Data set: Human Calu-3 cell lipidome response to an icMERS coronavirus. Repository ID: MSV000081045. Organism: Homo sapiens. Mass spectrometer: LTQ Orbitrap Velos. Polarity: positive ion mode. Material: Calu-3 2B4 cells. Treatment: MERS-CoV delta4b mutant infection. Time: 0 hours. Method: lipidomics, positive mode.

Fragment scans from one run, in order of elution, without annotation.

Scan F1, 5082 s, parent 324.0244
97.0292 4
111.1236 5
113.1278 3
137.1147 6
151.0897 5
153.1675 4
180.1047 11
190.2177 3
194.2269 5
209.2523 5
219.1845 4
222.2414 3
225.1353 4
226.1078 3
236.1954 10
264.0373 74
265.1592 61
266.1720 15
267.2864 15
268.1624 4
270.2762 4
280.1177 4
281.2149 8
282.2315 7
289.3419 6
305.3036 19
306.3454 100
307.3632 20

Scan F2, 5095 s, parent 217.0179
82.8843 2
114.1185 7
122.9359 5
125.0113 5
129.0675 9
130.0119 11
133.0931 7
142.9980 6
147.0471 11
147.8783 2
154.9874 77
157.0661 55
158.0168 6
158.9811 4
161.0402 7
173.0721 85
174.1451 4
180.9938 6
182.1903 7
189.0594 25
199.0963 100
200.1241 4

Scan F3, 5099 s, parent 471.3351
99.8521 1
152.8550 2
160.2048 2
172.1157 7
257.7257 2
267.1217 2
329.1715 4
330.1750 14
330.9279 1
331.1774 4
383.1942 2
397.0052 2
471.3339 100

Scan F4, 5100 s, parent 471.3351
172.0363 16
177.1887 13
209.2021 16
221.0190 12
269.0202 11
270.2515 43
271.2996 26
287.0045 22
313.1885 14
325.0376 23
331.1282 21
339.2771 38
363.2770 11
383.2990 17
386.2503 31
387.2849 36
388.8726 23
397.2198 20
409.0730 20
411.2821 48
412.3026 15
413.2057 35
427.0953 11
435.2568 11
445.1873 12
453.4259 100
454.3855 54
461.9703 19

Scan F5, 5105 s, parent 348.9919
104.9920 95
109.9285 63
133.8964 54
149.1211 50
184.9837 66
208.9214 61
213.0434 57
218.8935 49
222.2664 65
225.9144 60
236.0215 58
266.7802 53
269.1656 56
280.7497 52
288.9859 100

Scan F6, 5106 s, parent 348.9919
109.1236 6
111.0516 6
137.1121 9
152.1135 5
187.0385 4
211.1167 4
221.2101 5
233.1341 9
235.2596 9
261.1057 6
265.1373 7
267.1494 18
273.0907 15
286.2090 4
288.1850 7
289.2076 13
291.0988 22
292.2780 6
295.2167 5
303.2915 7
306.1253 4
308.0034 4
308.8806 5
313.2826 16
322.9495 5
330.3687 8
331.3554 100
332.2240 11

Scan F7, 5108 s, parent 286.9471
97.8850 2
104.9920 100
123.9718 3
141.9005 3
177.0675 30
179.1431 2
239.8098 3
241.1882 3

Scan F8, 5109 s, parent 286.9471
104.9145 100
140.1047 3
146.0038 5
155.1908 8
158.1324 4
159.0323 5
177.1638 26
186.1646 3
187.1145 4
192.0821 4
198.1712 5
203.1928 11
204.9924 22
213.2552 9
215.1283 4
226.0797 4
227.1377 17
229.0405 23
231.1110 3
241.1823 5
243.1786 16
244.0550 15
245.1658 10
251.0059 5
253.1738 4
259.1544 5
269.0996 62
270.1579 22

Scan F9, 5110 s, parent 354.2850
103.0545 100
163.9413 2
170.9805 1
175.0887 62
191.9603 2
203.1421 2
222.1393 5
223.1505 2
252.0214 2
266.2874 2
267.0808 4
269.1158 5
272.9626 2
278.2391 2
284.2687 2
287.1838 3
294.2896 5
295.0958 2
296.1856 4
297.0959 2
307.2201 2
308.1259 3
312.0233 1
318.3198 2
319.3140 3
336.3219 40
337.2713 60
339.1669 3

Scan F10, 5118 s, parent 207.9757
125.0712 2
126.0794 1
151.1235 2
166.0863 3
190.1224 3
190.1595 2
191.0670 1
207.9760 100

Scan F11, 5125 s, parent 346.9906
149.0535 9
155.0433 5
162.1436 6
165.1027 6
179.1258 7
187.0591 11
203.1310 17
207.1053 5
215.8605 4
227.2209 8
233.1820 11
265.0467 6
273.0368 9
277.2799 6
283.3120 5
284.0321 6
287.2315 20
289.0574 29
290.1019 4
303.1662 11
305.0243 18
306.2679 7
313.2957 6
315.9910 7
317.6964 5
329.2753 100
330.2029 4
338.1410 8

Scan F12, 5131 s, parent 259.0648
72.0125 3
81.0877 10
121.0236 9
122.9933 2
146.9364 19
149.1602 16
152.0889 3
156.9549 66
169.9731 4
175.1587 4
176.9358 8
182.8913 5
185.1441 20
186.0795 9
198.9974 24
203.0844 12
212.1840 7
214.2409 3
216.1913 19
217.0744 35
218.0417 5
223.2336 5
227.1169 18
229.0055 4
231.2354 6
241.1275 100
242.1332 28
244.1383 7

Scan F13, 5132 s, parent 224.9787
81.0428 2
97.1024 5
101.0712 3
115.0580 3
119.0251 3
124.1241 9
129.0776 2
136.9587 3
143.1103 3
149.1818 3
150.1356 2
151.0788 5
161.1132 3
164.0888 4
165.0251 22
166.2085 3
166.9100 3
168.1608 5
169.1000 7
179.0742 23
182.1591 7
183.0677 15
183.9547 10
189.1541 8
193.0049 2
197.1362 2
207.1047 100
208.1252 23

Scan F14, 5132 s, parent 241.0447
121.9590 2
130.8497 2
138.9843 3
139.9685 26
139.9974 61
140.9808 4
141.9646 2
158.0074 6
162.9851 4
163.9686 18
163.9975 29
169.0616 2
177.0089 3
180.9951 22
181.0238 55
181.1705 4
181.9791 100
182.0090 6
182.9920 38
187.0026 3
190.1586 2
199.0346 8
199.9897 6
205.1964 2
205.8467 1
236.8500 2

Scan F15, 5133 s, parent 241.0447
99.0264 1
109.1364 5
110.1136 2
112.9720 5
123.1063 3
125.0265 1
127.1317 3
135.0726 4
138.0180 1
139.0504 2
149.0640 2
154.0392 2
156.1430 2
157.0772 2
165.1817 2
171.1327 5
180.9343 100
181.9474 69
182.9968 18
185.2405 3
195.1441 18
199.0642 8
200.0035 3
205.0351 8
209.1927 1
223.1379 72
224.1554 7
224.8454 3

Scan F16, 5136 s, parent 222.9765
72.9636 3
105.1299 3
107.0566 5
110.0349 2
113.0708 5
123.1178 2
125.1174 2
133.1361 3
135.0239 12
139.1600 15
140.1364 8
148.8474 3
154.1677 7
155.1481 2
163.1135 18
164.1372 2
166.2162 7
177.1969 20
178.1338 2
179.0733 4
180.1157 4
181.1745 29
181.9738 27
187.7747 4
195.2079 6
205.1815 100
207.1565 9
208.9944 3

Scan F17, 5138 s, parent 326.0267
123.0475 3
128.1389 3
136.9801 4
140.0204 4
149.1660 4
183.1244 6
189.2053 4
219.2747 3
220.2086 5
227.2792 3
238.2055 3
239.2691 4
242.0364 4
244.1476 4
252.1160 4
265.1986 13
266.0264 100
267.0614 70
268.1607 6
269.1989 6
286.0874 3
289.3495 11
291.2794 9
296.2162 5
297.2357 5
307.3189 29
308.3235 49
309.3615 28

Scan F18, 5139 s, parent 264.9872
205.9714 1
221.9930 5
222.9769 100
223.9781 76
224.9789 24
264.9871 82

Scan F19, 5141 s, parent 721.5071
183.9677 61
184.9721 11
255.2507 10
437.2397 10
461.3138 14
464.3338 20
490.3666 12
493.0422 13
509.5256 12
518.6923 10
529.7788 10
549.3939 20
551.2555 9
576.0494 21
580.8251 11
591.4763 12
634.9901 19
639.6197 13
661.6681 100
662.5269 12
663.8162 28
675.6500 10
677.7016 18
685.6578 47
702.5084 27
703.8093 93
704.8411 16
705.6130 13

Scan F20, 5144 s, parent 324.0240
112.1109 4
157.0821 6
163.0617 4
179.0405 5
180.0938 16
181.0745 4
185.2035 4
204.1131 4
238.2349 5
239.1238 6
249.2906 6
252.3034 9
261.2201 6
262.3048 4
263.8978 72
264.9927 100
265.9648 27
267.2214 13
268.2583 7
279.2955 4
281.2684 12
282.1335 4
287.9626 7
289.0908 13
296.2886 6
305.2639 28
306.2490 72
307.2772 55

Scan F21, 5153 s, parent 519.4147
151.1048 6
170.1764 3
251.1208 3
269.0485 3
328.2637 3
331.2647 3
333.2853 3
379.4530 4
387.3559 9
391.2452 3
393.3345 3
406.1050 3
419.7162 3
424.4274 7
434.0764 6
437.2738 10
441.3512 4
456.2481 3
459.2872 27
461.4379 18
476.1242 7
477.1320 5
483.5192 6
487.7939 3
501.5503 100
502.5381 12
503.4193 7
511.0863 16

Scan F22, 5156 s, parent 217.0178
85.0853 2
129.0402 1
139.1202 6
141.0938 3
157.1529 82
157.8934 20
159.0349 11
173.1088 92
175.1250 24
176.1771 2
182.0490 11
183.1425 9
199.2047 100
200.1043 2
201.0800 2

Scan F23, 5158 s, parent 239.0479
116.9679 26
117.9712 12
120.9733 3
134.9773 2
137.0104 1
138.0004 65
138.9844 4
139.9678 2
156.0108 7
156.9255 1
162.0004 32
164.1438 2
179.0269 100
180.0108 7
180.9950 48
182.1539 14
195.0359 8
196.0396 38
196.1690 3
197.0407 79
221.1154 1
221.2016 4
222.1853 6
232.8297 1

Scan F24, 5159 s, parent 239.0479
57.0142 1
83.0656 2
83.9688 1
89.0969 5
115.0792 2
120.9934 2
132.9848 10
136.8736 2
151.1830 2
164.0562 1
164.9576 2
177.0996 2
179.0123 100
180.0554 3
181.0958 4
182.1070 5
193.2318 3
195.0477 2
196.0322 15
197.0001 45
203.1949 4
211.2074 5
221.1102 51
222.1406 8

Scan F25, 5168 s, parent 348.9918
95.0912 8
97.0435 9
135.0768 6
137.0479 8
168.0323 7
175.2210 7
197.2472 7
205.2071 6
211.0780 9
219.2167 7
237.1375 8
249.2003 8
251.3163 8
264.0477 9
266.9408 8
289.1538 17
291.1951 29
293.2799 10
303.2329 20
305.1296 22
306.3019 11
307.2102 25
308.1230 8
313.3822 17
321.8939 13
331.3844 100
332.3353 25
340.6628 33

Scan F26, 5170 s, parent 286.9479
104.9920 100
119.0790 2
127.1451 3
160.9756 3
177.0673 34
218.1628 3
222.9691 3
224.9649 3

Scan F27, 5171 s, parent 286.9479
104.9885 100
106.0219 5
125.0811 4
138.0202 7
140.8657 4
158.9824 4
164.1757 5
169.0553 6
176.1054 6
177.0565 17
190.0982 4
195.2507 4
201.2457 9
202.0269 3
204.9695 20
213.1826 11
227.1179 6
228.1331 10
228.9867 24
241.1922 5
244.1725 9
245.0588 16
251.2438 6
252.1096 3
255.1454 4
257.0301 3
269.2008 45
270.1823 25

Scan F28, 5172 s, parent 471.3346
123.1549 10
137.0921 7
172.0954 16
195.1066 9
240.3004 10
265.2688 11
287.1983 15
289.1559 17
331.2096 15
335.3683 7
339.3117 18
343.2517 11
369.2451 10
381.3911 7
383.4046 27
387.2956 17
395.3015 8
397.3602 25
398.3688 9
410.3801 9
411.2395 42
412.4177 27
413.3021 64
435.5107 8
453.4718 100
454.4565 37
455.4169 17
461.9476 10

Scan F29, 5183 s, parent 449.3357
141.0034 34
142.0645 32
143.1007 5
179.0378 10
289.0542 19
290.2154 26
291.1506 24
295.1370 4
307.3491 5
308.2343 11
309.2547 17
319.1628 5
347.2083 8
361.4018 4
367.2070 6
375.4106 4
376.4445 6
386.0894 6
389.2715 33
391.2257 18
392.2405 4
403.3402 7
404.4574 5
413.3995 13
431.3835 100
432.2902 13
433.1603 5
440.3673 7

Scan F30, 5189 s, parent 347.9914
159.1102 12
160.0941 15
189.1296 14
191.9512 9
194.1893 9
210.1586 15
243.2416 16
245.1981 10
257.8859 16
261.2616 24
263.1343 40
272.2069 17
284.2934 18
288.1208 48
289.0461 18
289.9385 16
301.2911 32
302.1957 14
305.2723 33
306.0130 21
306.9478 16
312.2754 15
313.1541 9
318.0283 21
326.8011 10
329.2908 22
330.2806 100
331.3658 44
